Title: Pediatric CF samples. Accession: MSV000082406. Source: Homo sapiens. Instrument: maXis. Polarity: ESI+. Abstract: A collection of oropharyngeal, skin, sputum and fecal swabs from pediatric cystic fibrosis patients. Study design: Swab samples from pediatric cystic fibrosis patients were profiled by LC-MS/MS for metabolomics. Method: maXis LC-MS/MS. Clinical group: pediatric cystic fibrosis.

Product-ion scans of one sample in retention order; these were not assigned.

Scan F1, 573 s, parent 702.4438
184.0324|3; 205.0235|3; 221.0125|3; 223.0231|9; 224.0294|3; 239.0177|3;
249.0026|15; 250.0031|3; 251.0165|6; 267.0143|5; 276.9957|10; 295.0081|100;
296.0124|20; 297.0221|3; 303.0473|3; 313.0188|75; 314.0190|7; 323.0657|4;
333.2109|2; 351.0683|3; 365.1426|3; 367.0683|6; 369.0783|26; 370.0804|7;
371.0859|6; 385.2323|3; 425.1411|20; 481.2011|3

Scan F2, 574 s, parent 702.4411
177.0159|2; 205.0140|4; 223.0222|13; 224.0231|3; 234.9860|3; 249.0021|19;
250.0081|3; 251.0140|2; 252.0276|2; 257.0320|3; 267.0131|13; 276.9956|3;
295.0071|100; 296.0090|15; 311.0070|5; 313.0171|70; 314.0187|5; 315.0264|2;
333.0332|7; 349.1273|2; 351.0648|5; 369.0825|19; 370.0805|5; 425.1360|5;
426.1462|2; 481.2002|4; 651.3277|2; 702.4401|10

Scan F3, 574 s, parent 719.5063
239.0916|15; 283.0027|12; 311.0026|17; 321.0588|11; 323.1417|15; 329.0154|15;
337.1039|23; 367.0627|17; 367.1403|16; 385.0756|26; 395.1361|38; 397.2220|28;
423.1302|16; 423.1990|52; 441.1337|26; 441.2065|22; 469.1998|32; 497.1977|19;
497.2707|42; 498.2734|18; 525.2657|100; 526.2711|11; 553.2685|14; 557.4564|15;
599.3420|19; 701.3865|12; 701.5005|26; 717.4468|21

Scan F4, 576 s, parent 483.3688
96.0507|65; 137.0943|54; 149.0970|42; 167.0588|44; 181.0889|57; 196.1304|39;
205.1238|40; 215.1295|37; 320.2021|43; 344.2294|54; 443.3094|46; 445.2258|46;
447.3564|58; 480.3524|38; 481.3510|100; 481.4651|54

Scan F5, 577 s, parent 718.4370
133.0867|29; 227.1290|43; 237.0040|47; 239.0228|35; 246.9887|25; 255.0124|77;
264.9954|100; 283.0062|34; 292.9929|33; 293.0652|26; 311.0038|44; 311.0755|91;
312.0782|26; 333.0341|45; 339.0683|58; 367.1369|64; 368.1415|27; 385.0713|27;
395.1259|54; 423.1243|31; 423.1982|54; 424.2056|34; 441.1436|23; 469.2037|53;
509.3814|33; 525.2682|65; 531.3710|35; 715.4716|43

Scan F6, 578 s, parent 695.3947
96.0893|3; 113.0603|3; 141.0936|4; 175.1383|4; 193.0794|4; 197.1508|7;
280.2634|4; 295.2430|3; 393.2141|4; 399.2438|4; 415.1479|3; 419.2190|5;
439.3499|4; 489.3677|4; 507.3693|4; 519.2560|3; 521.2715|4; 529.8116|3;
565.2950|5; 593.3209|11; 594.3390|4; 621.3224|6; 639.3311|8; 639.3781|4;
640.3319|7; 693.3531|4; 693.4650|9; 695.3950|100

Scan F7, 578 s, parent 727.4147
207.1730|3; 223.0237|3; 267.0119|3; 307.1531|3; 313.0203|5; 333.0324|5;
334.0394|4; 361.1339|3; 379.1502|3; 425.1427|4; 434.2606|4; 485.1642|3;
541.2187|3; 597.2739|3; 615.2845|3; 617.2802|4; 667.3171|3; 671.3488|16;
672.3860|5; 673.3558|4; 711.6760|3; 723.3932|14; 724.3916|17; 724.4700|7;
725.4001|13; 725.4916|4; 725.5543|3; 727.4139|100

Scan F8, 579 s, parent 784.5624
117.0934|62; 118.0932|12; 157.1031|21; 157.1218|24; 175.1311|100; 184.0715|14;
193.1458|13; 215.1613|12; 233.1725|36; 234.1774|14; 244.1624|15; 251.1817|25;
273.1843|17; 291.2140|20; 302.2104|13; 325.1937|15; 367.2740|14; 447.2852|13;
483.3869|12; 561.3683|15; 563.3859|19; 679.4467|25; 737.5078|15; 780.5499|12;
781.5353|12; 781.5774|15; 782.4940|24; 782.5755|19

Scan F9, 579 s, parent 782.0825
117.0908|56; 157.1231|29; 175.1343|100; 186.1281|19; 233.1735|79; 242.1871|16;
244.1682|18; 251.1853|20; 273.1865|35; 291.2163|43; 331.2079|19; 349.2552|22;
367.2639|37; 389.2488|26; 407.2952|23; 447.2895|38; 465.3379|33; 505.3274|21;
506.3360|20; 621.4156|24; 679.4620|32; 710.4031|17; 735.4755|17; 737.4915|18;
779.4542|33; 779.5422|37; 780.4664|28; 780.5571|24

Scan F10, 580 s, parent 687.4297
121.1026|5; 207.0272|4; 211.0191|7; 223.0220|10; 225.0424|19; 227.1255|7;
229.0346|8; 239.0134|6; 249.0036|15; 251.0125|14; 267.0150|6; 279.0056|5;
279.0524|4; 283.0120|9; 295.0062|22; 297.0229|100; 298.0282|20; 301.0168|21;
307.0823|7; 311.0782|6; 313.0166|13; 315.0350|86; 316.0439|8; 357.0791|7;
371.0894|7; 427.1551|12; 483.3616|5; 685.5059|9

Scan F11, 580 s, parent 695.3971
77.0410|3; 133.0860|3; 173.1213|4; 189.1141|4; 197.1526|6; 221.0997|3;
227.1247|9; 233.0748|3; 284.0127|4; 302.0156|3; 338.2849|3; 371.1559|3;
399.2474|4; 419.2030|5; 479.3230|3; 504.3849|5; 507.3577|8; 519.2631|6;
565.2660|4; 593.3282|5; 594.3347|3; 595.3401|4; 621.3243|12; 622.3280|4;
660.4506|3; 661.4641|3; 693.4807|7; 695.3959|100

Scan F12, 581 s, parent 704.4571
179.0318|4; 223.0244|5; 225.0403|17; 249.0014|9; 251.0175|6; 267.0153|8;
269.0303|4; 279.0122|3; 295.0086|27; 296.0151|5; 297.0248|100; 298.0276|11;
299.0250|4; 313.0178|21; 315.0337|86; 316.0379|10; 323.0757|6; 333.0434|4;
353.0850|4; 369.0787|4; 371.0958|24; 379.1395|4; 427.1578|14; 483.2176|3;
651.3344|9; 652.3333|4; 701.4382|3; 702.4608|3

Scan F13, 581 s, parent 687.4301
157.1213|4; 179.0324|7; 207.0325|9; 211.0249|6; 223.0196|5; 225.0403|24;
227.1286|4; 229.0316|8; 249.0036|15; 251.0168|19; 255.0127|4; 267.0071|4;
269.0300|13; 279.0117|7; 283.0105|8; 295.0099|8; 296.0111|4; 297.0227|100;
298.0276|15; 301.0187|9; 313.0225|8; 315.0339|97; 316.0359|7; 333.0439|4;
371.0949|15; 483.2217|4; 685.4883|5; 687.4370|5

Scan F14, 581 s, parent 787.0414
117.0908|17; 157.1217|13; 175.1337|12; 186.1219|18; 215.1450|10; 233.1727|15;
235.1552|5; 244.1669|9; 273.1849|11; 291.2164|9; 302.2036|7; 313.1980|6;
331.2068|12; 331.7300|5; 389.2477|16; 447.2946|16; 505.3338|23; 563.3725|15;
621.4125|12; 622.4197|7; 679.4697|10; 737.4997|10; 738.5016|7; 783.5924|5;
784.0509|10; 784.5573|21; 785.0681|11; 787.0375|100

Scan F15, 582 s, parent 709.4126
225.0405|1; 297.0325|1; 298.0282|1; 315.0349|2; 316.0400|1; 337.1078|2;
338.1106|1; 365.1305|1; 577.2635|2; 578.2594|1; 579.2775|4; 580.2802|1;
595.2712|1; 597.2891|1; 605.3309|1; 607.3453|1; 633.3272|1; 634.3265|1;
651.3338|6; 652.3304|2; 653.3490|10; 654.3522|2; 655.3633|1; 706.4988|1;
707.3968|36; 707.4958|2; 709.4128|100

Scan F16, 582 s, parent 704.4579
207.0252|6; 223.0200|5; 225.0408|11; 249.0014|14; 251.0188|9; 267.0121|15;
279.0143|3; 287.0314|4; 295.0074|22; 296.0141|6; 297.0231|100; 298.0265|8;
299.0278|3; 313.0172|15; 315.0347|83; 316.0344|9; 323.0754|6; 333.0387|8;
337.1004|10; 353.0880|4; 365.1331|7; 369.0803|8; 371.0952|25; 379.1362|5;
427.1556|8; 633.3198|4; 651.3340|11; 701.4964|4

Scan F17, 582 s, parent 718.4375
237.0014|10; 239.0905|21; 267.0870|14; 281.0311|8; 283.0098|8; 293.0649|8;
295.1534|26; 309.0250|6; 311.0038|19; 311.0784|21; 321.0600|15; 323.1501|37;
324.1580|8; 325.2003|5; 339.0727|8; 349.1236|13; 367.1398|26; 368.1377|6;
395.1330|12; 395.2069|8; 397.2199|15; 423.2032|100; 424.2069|17; 497.2070|5;
497.2773|36; 498.2794|14; 525.2668|13; 665.3488|7

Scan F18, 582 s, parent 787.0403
117.0906|26; 157.1226|16; 175.1332|30; 186.1229|26; 215.1449|22; 233.1752|22;
244.1651|18; 273.1869|14; 291.2163|17; 331.2141|9; 360.2550|10; 389.2467|18;
393.2986|16; 394.2976|12; 413.2639|15; 447.2923|33; 448.2976|11; 505.3326|26;
506.3393|11; 563.3776|20; 621.4223|14; 622.4273|15; 679.4722|10; 737.5071|16;
784.0597|18; 784.5652|25; 785.0720|12; 787.0384|100

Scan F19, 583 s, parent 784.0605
115.0751|24; 117.0902|49; 157.1200|35; 175.1328|100; 186.1242|46; 215.1441|32;
233.1743|88; 244.1663|27; 262.1975|18; 273.1852|31; 291.2155|52; 302.2091|25;
309.2250|20; 331.2292|22; 349.2535|18; 389.2526|25; 393.2963|72; 394.2971|19;
413.2660|29; 447.2903|27; 505.3327|23; 563.3792|17; 621.4142|46; 679.4651|22;
737.5083|17; 781.5751|25; 782.0862|21; 784.0623|45

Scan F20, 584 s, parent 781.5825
117.0913|42; 157.1230|32; 175.1333|100; 186.1247|32; 215.1442|19; 231.1548|15;
233.1732|78; 234.1794|15; 244.1609|23; 251.1859|15; 270.7072|13; 273.1897|15;
291.2175|27; 331.2199|15; 349.2563|23; 367.2699|17; 389.2574|33; 393.2981|53;
407.3018|25; 413.2664|30; 447.2921|36; 465.3479|16; 505.3374|27; 563.3756|26;
616.4631|13; 621.4229|27; 679.4702|19; 779.4539|73

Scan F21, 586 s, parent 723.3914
121.1399|1; 267.0895|1; 268.0844|1; 279.1604|1; 290.1803|1; 323.1520|1;
337.1049|1; 351.1356|1; 368.1353|1; 424.2031|1; 425.2033|1; 465.1945|1;
499.1450|1; 521.2746|2; 537.1895|1; 555.1968|2; 593.2648|3; 594.3087|1;
599.4240|1; 611.2648|5; 612.2695|1; 621.3199|2; 667.2333|1; 667.3289|21;
668.3321|5; 669.3339|2; 721.4052|2; 723.3917|100

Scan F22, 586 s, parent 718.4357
211.1318|5; 236.9999|8; 239.0196|5; 239.0902|40; 255.0155|5; 264.9949|9;
267.0838|13; 283.0064|8; 293.0649|14; 295.1515|25; 296.1576|5; 311.0727|13;
323.1474|33; 325.2028|7; 339.0686|7; 349.1266|9; 367.1381|15; 368.1417|7;
395.1282|7; 397.2249|9; 398.2248|6; 423.1994|100; 424.2033|27; 469.2138|6;
497.2711|24; 498.2834|7; 525.2661|5; 716.5508|5

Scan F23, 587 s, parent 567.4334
105.0318|5; 107.0893|5; 119.0486|7; 121.0632|7; 137.0596|7; 168.0793|6;
174.1268|7; 175.1093|22; 179.0689|5; 192.1365|5; 197.1566|5; 202.1196|32;
203.1240|9; 204.1300|5; 220.1320|32; 221.1171|10; 239.1288|10; 248.1276|100;
249.1304|15; 266.1369|48; 267.1376|5; 307.1904|6; 326.2050|5; 378.2728|5;
564.4143|5; 565.4028|6; 565.6082|5; 567.4320|5

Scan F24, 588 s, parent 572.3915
153.0598|6; 157.1226|10; 189.1215|11; 220.1402|11; 221.1194|10; 231.2135|7;
241.0716|6; 248.1315|25; 249.1298|9; 266.1329|13; 288.1203|16; 316.1549|7;
317.1770|15; 337.1040|11; 400.2456|18; 401.2431|7; 457.3305|6; 460.2684|37;
461.2718|13; 512.3628|20; 513.3683|14; 528.0620|7; 536.2409|9; 569.4396|8;
570.3568|8; 570.4107|7; 570.8669|9; 572.3892|100

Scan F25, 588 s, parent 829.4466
89.0610|5; 125.0656|6; 126.1360|6; 149.0580|5; 172.1465|5; 184.0763|6;
184.0921|5; 208.1375|5; 225.1897|5; 239.1529|5; 289.1931|7; 347.1469|6;
365.1327|6; 366.1404|12; 389.1859|6; 407.2024|12; 425.0836|6; 483.3839|8;
484.4042|6; 488.4171|6; 489.3592|7; 579.3115|6; 806.5246|5; 825.5478|6;
826.6097|9; 827.5112|6; 827.6118|16; 829.4447|100

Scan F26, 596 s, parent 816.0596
99.0813|8; 115.0747|10; 117.0912|29; 157.1237|13; 175.1334|17; 186.1222|27;
215.1453|23; 233.1750|20; 244.1639|17; 291.2140|10; 302.2034|11; 331.2230|12;
389.2556|18; 409.0723|8; 445.2735|8; 447.2965|18; 505.3303|18; 539.2090|8;
563.3738|18; 595.2765|8; 621.4161|16; 677.4454|6; 679.4509|9; 737.5003|10;
813.0802|22; 813.5817|40; 814.0865|21; 816.0598|100

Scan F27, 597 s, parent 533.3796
120.0832|5; 134.0909|6; 139.0800|3; 153.0893|3; 181.1191|4; 195.1118|4;
219.2100|4; 232.0360|5; 260.2306|10; 297.8189|4; 305.1620|3; 329.2451|5;
362.3398|5; 365.1330|3; 411.3523|3; 424.1702|4; 464.4091|4; 467.3322|4;
485.3561|3; 485.3849|4; 531.2476|3; 531.3657|15; 533.3759|100

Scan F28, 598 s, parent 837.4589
95.0850|4; 117.0923|4; 121.0989|4; 127.1474|4; 135.1195|4; 163.0808|4;
175.1315|4; 227.2348|5; 233.1765|5; 284.1547|4; 337.1127|8; 399.2495|5;
421.1349|4; 433.5275|4; 491.3681|10; 502.3148|5; 515.3222|4; 533.3686|4;
550.4358|5; 556.5201|4; 707.3696|6; 735.3886|7; 764.3842|4; 779.4476|9;
833.5501|6; 835.4559|9; 835.5789|12; 837.4611|100

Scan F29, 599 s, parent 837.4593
111.1143|9; 117.0909|13; 186.0720|8; 189.1203|9; 201.1540|8; 204.1529|8;
213.1624|8; 234.1855|8; 239.7714|9; 263.1516|10; 301.1049|8; 307.1443|14;
359.2205|8; 379.1648|8; 511.3956|8; 519.3853|8; 534.3254|8; 564.4297|8;
678.5470|12; 707.3868|16; 735.4018|19; 736.3915|14; 776.5839|8; 833.5709|8;
834.4525|11; 835.4578|11; 835.5890|40; 837.4583|100

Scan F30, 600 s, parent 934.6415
175.1282|10; 219.1729|12; 415.1682|32; 416.1773|13; 467.0808|13; 471.2337|75;
527.2987|100; 528.3025|44; 581.2309|49; 582.2350|17; 583.3666|25; 619.2924|20;
637.3030|75; 638.2987|14; 640.4171|10; 675.3605|19; 676.3511|23; 693.3660|52;
694.3674|34; 695.3627|18; 731.4083|16; 749.4251|43; 750.4237|37; 751.4272|12;
805.4762|22; 931.5921|13; 931.7261|15; 932.6705|12

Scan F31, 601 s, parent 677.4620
164.0675|4; 178.1293|4; 193.0883|9; 195.0878|6; 198.8618|6; 239.0583|5;
239.2285|6; 243.1060|5; 243.1336|5; 250.1314|4; 337.1042|54; 338.1052|6;
365.1332|100; 366.1412|29; 367.1353|6; 421.2132|5; 441.3157|5; 448.3162|4;
503.1868|5; 532.4087|5; 538.3905|4; 541.8335|4; 603.3710|5; 613.5090|5;
674.4711|7; 674.5084|6; 675.4433|6; 675.5158|8

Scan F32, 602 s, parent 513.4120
95.0543|3; 109.1017|2; 121.0975|4; 123.1178|3; 129.0188|3; 129.0697|3;
133.1093|4; 138.0894|3; 156.1401|3; 163.1150|4; 181.1140|2; 191.2001|3;
193.1151|2; 285.2938|2; 317.2132|3; 354.3079|2; 445.3213|2; 472.3754|2;
511.3950|11; 513.4103|100

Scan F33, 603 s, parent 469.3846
95.0832|4; 111.0818|4; 116.0597|3; 147.0135|4; 152.9806|3; 186.0946|3;
191.1440|3; 193.1227|3; 201.1600|3; 319.0708|3; 325.1992|3; 466.4557|4;
467.3402|3; 467.3824|11; 469.3839|100

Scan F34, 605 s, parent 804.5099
115.0783|8; 117.0910|11; 175.1307|17; 223.0273|16; 233.1753|9; 241.0334|10;
251.0153|12; 269.0273|17; 295.0066|17; 341.0126|100; 342.0204|11; 359.0276|66;
360.0256|12; 365.1378|15; 381.1499|13; 397.0742|15; 415.0883|50; 453.1382|15;
471.1517|31; 505.3210|9; 527.2128|21; 528.2115|9; 583.2732|12; 621.4078|14;
736.5151|16; 800.5224|10; 802.0383|12; 802.5925|10

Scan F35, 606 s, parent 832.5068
177.1172|8; 279.0881|19; 321.0264|14; 335.1458|9; 351.0680|9; 367.0361|20;
370.0024|8; 377.0848|9; 379.0685|13; 380.1413|9; 381.1533|11; 397.2734|8;
407.1379|14; 409.2215|13; 425.1430|9; 435.2014|28; 453.1410|18; 481.2039|26;
489.3957|8; 509.2055|12; 509.2682|15; 537.2665|100; 538.2704|22; 639.3323|95;
640.3400|22; 641.3452|10; 829.6210|13; 830.6175|9

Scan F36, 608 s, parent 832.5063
117.0925|11; 147.1172|10; 279.0870|13; 291.2318|12; 295.0146|10; 323.0037|13;
335.1455|21; 351.0718|21; 367.0268|19; 368.0375|10; 369.0140|12; 377.0888|17;
379.1373|16; 407.1298|11; 409.2188|10; 435.2020|34; 453.1470|13; 481.1239|12;
481.2094|20; 509.1961|10; 537.2645|100; 538.2806|29; 549.4172|10; 611.3485|19;
639.3348|80; 640.3395|33; 829.6327|14; 830.6469|10

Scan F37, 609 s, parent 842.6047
117.0919|80; 157.1211|38; 175.1320|50; 204.1547|23; 206.1376|18; 215.1444|16;
233.1745|68; 251.1835|15; 273.1899|21; 291.2156|33; 389.2522|22; 389.7736|15;
425.3080|20; 447.2936|22; 563.3698|24; 597.2925|26; 672.4844|14; 679.4610|16;
737.5031|27; 838.4689|100; 839.4671|90; 839.5700|27; 839.6229|39; 840.1331|28;
840.4600|43; 840.5704|30; 840.6156|19; 842.6010|66

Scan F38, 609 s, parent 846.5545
115.0792|3; 175.1326|7; 277.2187|4; 355.0254|26; 356.0324|7; 373.0460|5;
389.2412|4; 390.2491|5; 411.0883|12; 412.0997|4; 447.2815|8; 448.3051|7;
505.3287|4; 505.3557|5; 541.2195|11; 542.2249|5; 545.3658|4; 561.3704|4;
563.3671|8; 564.3906|5; 565.4333|4; 597.2924|6; 598.2833|4; 623.4072|5;
795.5455|8; 843.5155|4; 843.5863|8; 844.5787|100

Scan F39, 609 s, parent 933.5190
111.1181|6; 135.1186|4; 155.1838|5; 199.0922|11; 215.1669|5; 243.1135|5;
244.1712|6; 246.1003|5; 289.1734|6; 381.2986|7; 397.2848|5; 422.7845|5;
450.0689|5; 467.0864|7; 475.1440|5; 476.9054|5; 478.1281|5; 485.0977|8;
506.3707|5; 521.1296|8; 522.1317|8; 523.1271|6; 571.3714|7; 808.5398|5;
930.6556|6; 931.5143|6; 931.6341|7; 933.5227|100

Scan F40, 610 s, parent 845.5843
117.0903|22; 157.1226|17; 175.1325|19; 186.1213|12; 206.1364|14; 215.1494|14;
233.1762|33; 244.1673|18; 273.1855|19; 291.2151|13; 331.2273|12; 387.2259|14;
389.2545|26; 447.2949|22; 503.3195|13; 505.3326|14; 505.3592|12; 563.3787|36;
564.3773|18; 621.4273|14; 679.4570|16; 737.5023|14; 795.5381|14; 842.0996|47;
842.5984|28; 843.1041|30; 843.5837|16; 845.5826|100

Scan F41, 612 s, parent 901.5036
125.0962|2; 145.1017|2; 166.1034|2; 176.1589|2; 199.1697|3; 262.2431|2;
290.1816|2; 309.2794|2; 323.2589|5; 421.0898|2; 429.3735|3; 475.3276|2;
507.1231|3; 549.2626|2; 552.2809|2; 635.3288|4; 771.3733|3; 811.4735|2;
843.7047|2; 845.4472|2; 846.4454|3; 897.6606|2; 898.6197|2; 898.6671|5;
899.5997|4; 899.6634|4; 899.7361|4; 901.5004|100

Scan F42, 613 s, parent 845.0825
117.0908|14; 157.1205|9; 175.1316|20; 177.1171|5; 186.1242|25; 206.1374|10;
215.1453|19; 233.1726|11; 244.1642|26; 273.1857|16; 302.2050|10; 331.2255|10;
389.2496|16; 447.2926|17; 505.3326|15; 506.3353|8; 563.3721|16; 619.4017|5;
621.4187|15; 622.4249|8; 679.4576|13; 680.4609|5; 737.5017|12; 795.5449|7;
842.0996|19; 842.6025|43; 843.1071|20; 845.0841|100

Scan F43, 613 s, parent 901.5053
91.0593|4; 96.0899|3; 126.1080|3; 233.1481|3; 261.2279|3; 285.1675|3;
291.2290|3; 367.2058|3; 367.2935|3; 406.1949|2; 433.0555|3; 443.2346|3;
443.4067|3; 477.2082|3; 494.1353|3; 496.8268|2; 515.2636|3; 515.3566|3;
551.2161|3; 633.3143|2; 663.3254|6; 723.4155|3; 897.5854|3; 897.6750|4;
899.5777|3; 899.6264|4; 899.7430|5; 901.5032|100

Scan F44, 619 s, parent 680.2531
105.0704|2; 149.1318|2; 161.0166|2; 177.1421|3; 197.1492|4; 209.0906|2;
261.1463|2; 299.1931|2; 306.1379|2; 311.1999|3; 324.1467|2; 337.0245|3;
337.1039|46; 338.1106|17; 355.1111|3; 361.1984|3; 365.1345|100; 366.1417|25;
445.3214|2; 484.3962|2; 519.3657|4; 520.3760|4; 553.4802|3; 583.8929|2;
676.5745|2; 677.4549|7; 677.6130|3; 678.4877|4

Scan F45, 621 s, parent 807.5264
84.0847|20; 117.0895|19; 136.0935|17; 158.9646|20; 172.1126|14; 203.1732|14;
233.1714|25; 272.1398|15; 275.1955|19; 277.2247|16; 316.2813|20; 319.1997|15;
337.0981|23; 365.1896|14; 379.1755|16; 380.2535|20; 445.2860|15; 495.3697|22;
549.4212|29; 628.4087|14; 639.4456|17; 665.5017|17; 739.5198|15; 804.5524|17;
804.5989|21; 805.4976|36; 805.5744|36; 807.5220|100

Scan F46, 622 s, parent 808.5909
117.0954|9; 119.0891|8; 133.0875|9; 167.1450|9; 177.1053|17; 177.1259|7;
199.1383|8; 255.2393|12; 289.1454|9; 323.1717|8; 326.0022|9; 326.2670|8;
365.1330|12; 371.1682|7; 413.3820|9; 415.2401|9; 490.4621|9; 609.4716|7;
623.5372|9; 672.4842|13; 678.4709|8; 721.2501|8; 773.5381|7; 805.4860|8;
805.5564|10; 806.5800|36; 807.0482|11; 808.5860|100

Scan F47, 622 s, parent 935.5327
89.0611|10; 146.1120|6; 155.0684|11; 157.1006|8; 165.1581|6; 173.0812|6;
173.1029|8; 177.1245|7; 191.1456|7; 207.1000|6; 209.1167|7; 211.1705|6;
279.2284|10; 300.8975|6; 313.0893|10; 321.8798|6; 429.2851|6; 438.2886|8;
468.1560|6; 545.2263|6; 693.7266|6; 698.9880|6; 701.3929|6; 793.6345|7;
931.6939|6; 933.5229|15; 933.7479|9; 935.5364|100

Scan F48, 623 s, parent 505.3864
147.1163|4; 177.0114|3; 187.0947|6; 309.0704|3; 337.1052|5; 390.1819|4;
437.2339|4; 449.3244|3; 461.4043|4; 471.3555|3; 485.4018|4; 487.3192|4;
503.2946|4; 503.3520|6; 503.4041|5; 505.3841|100

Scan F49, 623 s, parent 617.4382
91.1060|11; 109.0998|10; 139.1387|7; 171.1065|7; 213.1557|9; 223.1347|8;
267.1563|8; 303.2476|8; 311.2948|12; 312.3022|8; 316.1550|7; 320.2216|8;
321.2448|10; 331.1515|22; 333.1651|20; 335.1840|10; 335.2152|20; 338.1053|7;
339.2897|9; 383.2679|9; 502.3011|9; 503.3490|8; 536.4037|7; 559.4056|7;
614.4410|23; 615.4390|63; 615.5782|9; 617.4328|100

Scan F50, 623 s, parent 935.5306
86.0946|9; 133.0846|8; 157.0908|9; 175.1282|7; 226.9457|8; 237.1830|10;
238.1361|10; 336.7955|7; 337.1082|12; 337.2367|9; 339.2542|7; 359.2435|7;
381.1909|7; 395.3760|7; 467.3178|7; 517.3505|7; 519.3992|8; 555.3817|11;
620.4715|7; 649.3743|8; 727.5609|7; 808.6024|10; 863.6682|7; 867.9479|7;
880.4922|11; 933.6038|9; 933.6753|7; 935.5284|100

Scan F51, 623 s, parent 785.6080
109.1052|11; 167.1367|8; 184.0680|8; 231.2064|12; 243.2092|8; 249.2173|8;
273.1872|8; 283.1498|10; 315.1669|8; 323.2644|8; 337.1002|14; 365.1401|13;
424.3677|8; 445.2322|16; 452.7417|9; 459.3322|8; 518.2983|9; 533.2623|8;
570.5226|26; 571.5282|13; 588.5372|12; 604.3878|8; 781.5630|8; 782.4837|13;
782.5795|12; 783.5483|14; 783.5966|13; 785.6076|100
